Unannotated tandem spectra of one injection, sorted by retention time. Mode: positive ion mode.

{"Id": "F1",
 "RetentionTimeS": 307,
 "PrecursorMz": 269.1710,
 "mass_to_charge": [269.265, 269.209, 269.174, 269.134, 268.258],
 "rel_int": [17, 5, 100, 14, 9]}

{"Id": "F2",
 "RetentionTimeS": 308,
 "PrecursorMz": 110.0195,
 "mass_to_charge": [98.013, 91.055, 90.008, 87.004],
 "rel_int": [24, 12, 68, 100]}

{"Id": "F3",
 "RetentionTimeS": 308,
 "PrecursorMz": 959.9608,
 "mass_to_charge": [959.957, 907.149, 907.011, 839.458, 587.784, 261.159, 228.112, 215.906, 174.985, 136.075],
 "rel_int": [100, 37, 23, 29, 32, 23, 24, 26, 27, 32]}

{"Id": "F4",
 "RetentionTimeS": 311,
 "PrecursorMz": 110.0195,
 "mass_to_charge": [110.019, 98.512, 97.514, 89.507, 78.499],
 "rel_int": [21, 100, 20, 17, 4]}

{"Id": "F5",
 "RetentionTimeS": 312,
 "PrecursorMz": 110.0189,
 "mass_to_charge": [110.019, 98.020, 89.006, 87.001],
 "rel_int": [18, 100, 87, 83]}

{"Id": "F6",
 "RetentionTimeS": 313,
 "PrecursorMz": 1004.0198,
 "mass_to_charge": [983.758, 976.442, 943.993, 745.041, 681.139, 637.165, 608.733, 480.927, 229.123, 228.128],
 "rel_int": [29, 33, 100, 26, 37, 48, 31, 30, 48, 29]}

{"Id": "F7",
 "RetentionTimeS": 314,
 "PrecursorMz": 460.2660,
 "mass_to_charge": [460.267, 417.214, 416.214, 415.210, 282.140, 281.138, 173.034, 136.085, 120.087, 119.085],
 "rel_int": [63, 12, 21, 100, 10, 26, 7, 11, 15, 99]}

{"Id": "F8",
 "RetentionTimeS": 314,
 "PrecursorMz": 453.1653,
 "mass_to_charge": [453.164, 393.299, 391.864, 339.797, 228.119, 209.154, 203.891, 200.162],
 "rel_int": [100, 8, 11, 6, 11, 12, 10, 9]}

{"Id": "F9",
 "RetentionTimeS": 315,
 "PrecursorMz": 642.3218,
 "mass_to_charge": [565.082, 488.951, 453.841, 439.210, 438.193, 437.190, 437.068, 350.197, 201.035, 170.989],
 "rel_int": [7, 7, 8, 19, 30, 100, 7, 12, 8, 7]}

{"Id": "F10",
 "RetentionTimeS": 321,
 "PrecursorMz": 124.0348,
 "mass_to_charge": [124.034, 113.962],
 "rel_int": [87, 100]}

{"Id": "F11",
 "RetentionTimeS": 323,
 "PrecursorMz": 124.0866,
 "mass_to_charge": [124.089, 113.968, 83.061],
 "rel_int": [100, 31, 17]}

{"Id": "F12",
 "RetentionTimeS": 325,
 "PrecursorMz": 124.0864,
 "mass_to_charge": [124.087, 116.976],
 "rel_int": [100, 40]}

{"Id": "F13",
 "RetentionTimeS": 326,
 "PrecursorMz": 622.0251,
 "mass_to_charge": [622.034, 570.899, 541.003, 496.002, 468.975, 455.996, 296.935, 290.008, 243.933, 212.917],
 "rel_int": [100, 8, 10, 8, 12, 14, 11, 8, 10, 7]}

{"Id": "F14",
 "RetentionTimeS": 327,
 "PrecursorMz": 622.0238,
 "mass_to_charge": [622.028, 540.007, 478.001, 393.974, 312.944, 290.933, 228.924, 227.059, 181.123, 177.107],
 "rel_int": [100, 26, 8, 8, 12, 8, 10, 12, 8, 14]}

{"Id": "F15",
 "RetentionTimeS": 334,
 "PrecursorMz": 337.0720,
 "mass_to_charge": [335.223, 319.055, 296.034, 278.071, 226.061, 209.029, 206.894, 167.881, 120.992, 82.945],
 "rel_int": [57, 86, 84, 67, 81, 83, 76, 57, 43, 100]}

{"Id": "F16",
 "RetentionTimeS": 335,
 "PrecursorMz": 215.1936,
 "mass_to_charge": [188.121, 187.207, 187.117, 175.125, 158.122, 158.090, 149.929, 109.104],
 "rel_int": [27, 5, 100, 39, 15, 32, 15, 16]}

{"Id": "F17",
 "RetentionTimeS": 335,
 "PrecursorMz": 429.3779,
 "mass_to_charge": [429.382, 369.214, 327.040, 236.135, 229.127, 228.124, 190.844, 187.117, 158.092, 116.071],
 "rel_int": [100, 16, 19, 23, 19, 20, 17, 34, 15, 21]}

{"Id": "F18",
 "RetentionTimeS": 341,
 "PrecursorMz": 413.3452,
 "mass_to_charge": [413.348, 398.310, 395.377, 354.302, 282.816, 178.069, 175.104, 158.092, 115.089, 83.086],
 "rel_int": [100, 6, 5, 5, 3, 6, 4, 14, 5, 4]}

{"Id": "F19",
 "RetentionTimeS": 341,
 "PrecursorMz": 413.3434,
 "mass_to_charge": [413.348, 395.995, 376.034, 361.674, 261.012, 214.973, 175.124, 135.055, 133.067, 119.083],
 "rel_int": [100, 11, 15, 21, 20, 12, 14, 7, 17, 18]}

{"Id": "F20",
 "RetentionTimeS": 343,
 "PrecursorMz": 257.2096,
 "mass_to_charge": [257.212, 201.186, 197.131, 183.169, 181.160, 149.043, 129.056, 105.057],
 "rel_int": [100, 32, 14, 14, 16, 19, 23, 11]}

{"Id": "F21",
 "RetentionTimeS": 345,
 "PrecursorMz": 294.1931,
 "mass_to_charge": [294.194, 275.222, 275.155, 258.217, 257.212, 223.049, 203.107, 183.175, 109.104, 103.018],
 "rel_int": [29, 36, 35, 45, 100, 49, 39, 45, 29, 29]}

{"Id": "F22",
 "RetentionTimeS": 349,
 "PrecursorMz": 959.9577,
 "mass_to_charge": [683.327, 633.345, 415.108, 413.106, 407.099, 374.153, 374.132, 298.202, 297.203, 239.127],
 "rel_int": [27, 20, 37, 15, 18, 19, 22, 16, 100, 16]}

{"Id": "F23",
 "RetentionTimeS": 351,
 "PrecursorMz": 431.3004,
 "mass_to_charge": [349.196, 331.180, 315.204, 314.710, 294.695, 294.195, 280.157, 239.136, 223.048, 183.174],
 "rel_int": [9, 16, 10, 21, 12, 100, 9, 19, 15, 11]}

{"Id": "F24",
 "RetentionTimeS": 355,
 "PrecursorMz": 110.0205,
 "mass_to_charge": [97.009, 88.020, 87.002],
 "rel_int": [100, 84, 31]}

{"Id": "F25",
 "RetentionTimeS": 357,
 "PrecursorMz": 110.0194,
 "mass_to_charge": [110.022, 99.513, 98.512, 98.013, 97.514, 89.524, 89.508],
 "rel_int": [62, 16, 100, 2, 11, 12, 14]}

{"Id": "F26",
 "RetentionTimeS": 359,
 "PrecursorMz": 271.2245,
 "mass_to_charge": [271.223, 253.216, 235.199, 232.976, 207.136, 165.855, 151.112, 140.113, 139.116, 97.099],
 "rel_int": [100, 21, 22, 19, 21, 22, 26, 22, 27, 34]}

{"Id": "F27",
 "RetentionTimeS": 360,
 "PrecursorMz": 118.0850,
 "mass_to_charge": [118.087, 117.991, 116.973],
 "rel_int": [100, 17, 9]}

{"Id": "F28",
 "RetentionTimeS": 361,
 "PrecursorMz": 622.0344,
 "mass_to_charge": [622.028, 578.228, 540.009, 457.992, 393.962, 379.722, 377.172, 374.972, 309.948, 228.123],
 "rel_int": [100, 8, 17, 7, 15, 7, 11, 7, 6, 7]}

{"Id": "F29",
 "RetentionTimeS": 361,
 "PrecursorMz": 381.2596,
 "mass_to_charge": [381.260, 339.998, 298.203, 290.054, 281.127, 263.236, 261.174, 213.969, 209.951, 80.948],
 "rel_int": [100, 27, 5, 36, 28, 37, 33, 33, 25, 18]}

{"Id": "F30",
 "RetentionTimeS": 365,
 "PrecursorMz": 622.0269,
 "mass_to_charge": [622.029, 540.005, 455.981, 344.991, 340.716, 286.958, 271.940, 267.947, 232.918, 228.120],
 "rel_int": [100, 15, 13, 11, 11, 12, 12, 20, 11, 11]}

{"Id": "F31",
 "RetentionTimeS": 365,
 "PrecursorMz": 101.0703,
 "mass_to_charge": [101.070, 90.520, 89.371, 88.025, 81.520],
 "rel_int": [100, 18, 5, 53, 39]}

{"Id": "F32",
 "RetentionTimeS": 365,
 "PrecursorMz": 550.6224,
 "mass_to_charge": [550.626, 526.994, 448.990, 363.720, 330.832, 328.861, 306.148, 299.726, 293.212, 177.112],
 "rel_int": [100, 10, 7, 8, 10, 6, 7, 7, 8, 8]}

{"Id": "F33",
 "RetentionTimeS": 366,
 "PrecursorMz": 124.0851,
 "mass_to_charge": [124.086, 84.962],
 "rel_int": [100, 21]}

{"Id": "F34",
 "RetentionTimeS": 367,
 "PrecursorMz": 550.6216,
 "mass_to_charge": [550.628, 548.600, 548.537, 486.033, 433.493, 366.682, 298.348, 282.092, 258.820, 234.916],
 "rel_int": [100, 7, 6, 6, 11, 5, 6, 5, 5, 6]}

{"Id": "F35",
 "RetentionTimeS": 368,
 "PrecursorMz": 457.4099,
 "mass_to_charge": [457.409, 414.020, 397.929, 387.272, 369.245, 276.003, 269.180, 234.016, 187.118, 156.038],
 "rel_int": [100, 12, 9, 8, 12, 9, 14, 10, 33, 9]}

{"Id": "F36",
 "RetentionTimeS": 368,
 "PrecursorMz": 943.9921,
 "mass_to_charge": [943.983, 929.060, 903.461, 721.790, 703.484, 595.021, 514.825, 489.822, 430.985, 394.830],
 "rel_int": [100, 23, 22, 33, 32, 19, 27, 22, 26, 32]}

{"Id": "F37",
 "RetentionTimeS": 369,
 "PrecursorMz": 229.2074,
 "mass_to_charge": [229.211, 194.162, 188.122, 187.118, 176.118, 175.120, 158.093, 139.015, 131.000, 99.113],
 "rel_int": [21, 13, 38, 100, 14, 68, 75, 15, 14, 27]}

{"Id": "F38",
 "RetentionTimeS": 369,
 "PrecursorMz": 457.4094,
 "mass_to_charge": [457.413, 455.048, 419.229, 341.182, 264.862, 257.148, 208.106, 187.120, 113.072, 91.052],
 "rel_int": [100, 27, 14, 14, 16, 29, 25, 23, 23, 17]}

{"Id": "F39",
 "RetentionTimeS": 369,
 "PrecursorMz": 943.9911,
 "mass_to_charge": [906.716, 905.012, 677.720, 593.798, 592.846, 542.349, 509.050, 420.941, 352.172, 89.062],
 "rel_int": [70, 68, 68, 100, 81, 81, 91, 70, 80, 90]}

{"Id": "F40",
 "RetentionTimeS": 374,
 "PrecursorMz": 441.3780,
 "mass_to_charge": [441.376, 439.387, 438.869, 419.965, 379.319, 378.336, 295.038, 167.084, 158.092],
 "rel_int": [100, 5, 7, 6, 7, 6, 5, 8, 17]}

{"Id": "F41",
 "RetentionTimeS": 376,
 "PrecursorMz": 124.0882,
 "mass_to_charge": [124.087, 124.034, 123.969, 123.094],
 "rel_int": [100, 37, 14, 24]}

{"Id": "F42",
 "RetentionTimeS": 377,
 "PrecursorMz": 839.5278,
 "mass_to_charge": [839.526, 816.193, 633.022, 444.219, 439.314, 395.009, 300.029, 228.199, 228.129, 227.201],
 "rel_int": [100, 9, 8, 9, 7, 8, 10, 7, 11, 13]}

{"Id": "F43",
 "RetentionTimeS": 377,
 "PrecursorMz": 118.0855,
 "mass_to_charge": [118.086, 76.930],
 "rel_int": [100, 10]}

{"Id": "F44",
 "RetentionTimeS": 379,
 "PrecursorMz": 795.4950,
 "mass_to_charge": [795.503, 729.393, 636.128, 595.328, 535.297, 523.188, 463.225, 228.202, 228.122, 183.172],
 "rel_int": [100, 8, 12, 8, 10, 9, 9, 8, 38, 12]}

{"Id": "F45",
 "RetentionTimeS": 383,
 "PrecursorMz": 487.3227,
 "mass_to_charge": [487.322, 485.796, 471.333, 445.859, 415.043, 365.142, 357.192, 228.121, 177.110, 144.077],
 "rel_int": [100, 30, 22, 19, 23, 17, 19, 19, 22, 25]}

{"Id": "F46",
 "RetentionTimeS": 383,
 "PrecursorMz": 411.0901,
 "mass_to_charge": [411.095, 226.107, 222.141, 211.142, 177.977, 113.079, 102.066],
 "rel_int": [100, 19, 16, 17, 14, 18, 23]}

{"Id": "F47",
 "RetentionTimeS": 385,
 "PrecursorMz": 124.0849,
 "mass_to_charge": [115.944, 113.964, 91.936, 81.068],
 "rel_int": [43, 100, 40, 99]}

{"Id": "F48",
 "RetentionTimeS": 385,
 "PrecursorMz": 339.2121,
 "mass_to_charge": [337.102, 337.072, 304.035, 296.922, 261.952, 257.177, 187.000, 184.835, 148.052, 93.070],
 "rel_int": [100, 64, 74, 71, 87, 64, 61, 67, 82, 71]}

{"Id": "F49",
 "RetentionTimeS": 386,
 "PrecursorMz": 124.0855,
 "mass_to_charge": [124.088, 115.964],
 "rel_int": [100, 7]}

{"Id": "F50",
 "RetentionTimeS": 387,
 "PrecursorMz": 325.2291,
 "mass_to_charge": [325.232, 323.263, 323.223, 323.164, 297.211, 283.203, 282.115, 280.230, 254.864, 82.029],
 "rel_int": [100, 24, 7, 8, 7, 6, 7, 6, 6, 10]}

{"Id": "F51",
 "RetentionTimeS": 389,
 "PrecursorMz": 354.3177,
 "mass_to_charge": [354.314, 336.305, 332.313, 331.303, 329.275, 320.027, 319.019, 313.288, 235.913, 228.119],
 "rel_int": [100, 30, 25, 94, 26, 24, 23, 23, 23, 46]}

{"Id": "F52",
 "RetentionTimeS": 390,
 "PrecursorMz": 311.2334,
 "mass_to_charge": [255.868, 252.230, 250.983, 237.142, 228.118, 174.952, 165.091, 165.055, 156.986, 113.075],
 "rel_int": [35, 18, 23, 25, 30, 29, 25, 100, 11, 45]}

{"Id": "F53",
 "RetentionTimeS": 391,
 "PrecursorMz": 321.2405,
 "mass_to_charge": [304.258, 303.208, 298.166, 280.160, 274.215, 257.888, 244.085, 80.943],
 "rel_int": [65, 75, 58, 36, 31, 100, 74, 68]}

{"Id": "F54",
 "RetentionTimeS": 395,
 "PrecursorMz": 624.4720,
 "mass_to_charge": [622.030, 419.170, 393.972, 326.238, 325.300, 325.235, 324.259, 322.244, 321.240, 321.197],
 "rel_int": [15, 2, 2, 5, 3, 100, 2, 10, 38, 2]}

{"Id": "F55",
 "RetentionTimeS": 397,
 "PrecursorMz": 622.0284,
 "mass_to_charge": [622.023, 619.404, 393.988, 368.279, 363.263, 337.017, 321.241, 311.954, 248.983, 239.244],
 "rel_int": [100, 29, 12, 15, 14, 15, 48, 14, 10, 17]}

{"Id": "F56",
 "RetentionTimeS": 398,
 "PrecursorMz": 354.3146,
 "mass_to_charge": [349.312, 345.268, 332.309, 331.304, 313.293, 234.015, 233.868, 125.129, 101.042, 99.071],
 "rel_int": [18, 22, 67, 100, 38, 16, 18, 27, 19, 14]}

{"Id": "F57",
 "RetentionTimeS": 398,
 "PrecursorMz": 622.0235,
 "mass_to_charge": [454.020, 417.156, 380.973, 371.994, 360.009, 321.238, 317.101, 284.793, 206.969, 202.068],
 "rel_int": [64, 100, 79, 80, 62, 84, 69, 71, 60, 73]}

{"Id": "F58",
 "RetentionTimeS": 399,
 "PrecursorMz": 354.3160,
 "mass_to_charge": [354.321, 332.280, 331.304, 269.844, 230.169, 215.180, 183.223, 175.153, 157.103, 101.039],
 "rel_int": [100, 10, 19, 10, 19, 11, 13, 12, 15, 11]}

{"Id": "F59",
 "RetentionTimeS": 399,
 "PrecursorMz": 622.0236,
 "mass_to_charge": [622.031, 600.774, 477.986, 456.023, 413.956, 321.238, 314.784, 186.964, 177.111, 164.955],
 "rel_int": [100, 10, 8, 9, 15, 13, 9, 10, 9, 11]}

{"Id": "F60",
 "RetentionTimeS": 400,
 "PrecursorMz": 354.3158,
 "mass_to_charge": [354.321, 332.306, 331.306, 315.165, 313.295, 228.123, 147.087, 129.073, 118.059, 77.004],
 "rel_int": [70, 9, 100, 8, 11, 15, 9, 20, 9, 9]}

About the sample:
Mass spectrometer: maXis
Preparation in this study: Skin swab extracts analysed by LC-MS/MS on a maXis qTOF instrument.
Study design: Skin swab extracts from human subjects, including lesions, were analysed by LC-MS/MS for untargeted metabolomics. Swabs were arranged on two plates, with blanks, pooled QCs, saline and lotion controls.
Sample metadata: run type: standard; material: Jergens body product (lotion)
Data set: skin swabs
Tags: skin swabs, lesions
